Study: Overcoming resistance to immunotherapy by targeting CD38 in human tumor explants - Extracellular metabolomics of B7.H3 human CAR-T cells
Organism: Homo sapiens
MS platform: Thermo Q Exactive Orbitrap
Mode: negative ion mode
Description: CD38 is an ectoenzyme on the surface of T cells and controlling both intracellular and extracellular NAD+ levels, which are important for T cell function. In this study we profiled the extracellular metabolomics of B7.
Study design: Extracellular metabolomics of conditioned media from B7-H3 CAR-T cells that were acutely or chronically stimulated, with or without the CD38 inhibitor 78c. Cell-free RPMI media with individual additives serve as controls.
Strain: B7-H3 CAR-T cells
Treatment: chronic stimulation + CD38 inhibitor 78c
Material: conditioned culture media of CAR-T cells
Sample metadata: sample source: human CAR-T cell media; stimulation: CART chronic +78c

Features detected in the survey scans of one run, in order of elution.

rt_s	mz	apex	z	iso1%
1080	702.252	3.9e5	2	133
1080	629.273	3.5e5	-	-
1080	568.303	3.0e5	-	-
1081	681.755	2.3e6	-	-
1081	575.788	1.9e6	-	-
1081	648.767	1.9e6	-	-
1081	668.763	1.8e6	-	-
1081	469.823	1.7e6	1	20
1081	500.823	1.7e6	-	-
1081	962.641	1.6e6	-	-
1081	595.784	1.6e6	-	-
1081	302.890	1.3e6	-	-
1081	709.738	1.1e6	-	-
1081	376.370	1.0e6	-	-
1081	924.682	7.0e5	-	-
1081	893.684	6.1e5	-	-
1081	762.722	5.7e5	-	-
1081	815.703	5.3e5	-	-
1081	542.801	5.0e5	-	-
1081	568.802	4.4e5	-	-
1081	803.693	3.6e5	-	-
1081	312.893	3.6e5	-	-
1081	731.732	3.1e5	-	-
1081	723.745	3.0e5	-	-
1081	682.256	2.8e5	-	-
1082	856.677	2.2e6	-	-
1082	750.712	2.1e6	-	-
1082	689.742	1.3e6	1	26
1082	656.753	1.1e6	-	-
1082	684.739	1.1e6	-	-
1082	162.954	8.4e5	-	-
1082	742.722	8.1e5	-	-
1082	417.343	7.2e5	-	-
1082	858.676	5.9e5	-	-
1082	364.361	5.2e5	-	-
1082	394.860	4.8e5	-	-
1082	272.900	3.7e5	-	-
1082	496.826	3.2e5	-	-
1082	384.357	3.0e5	-	-
1082	100.040	2.7e5	-	-
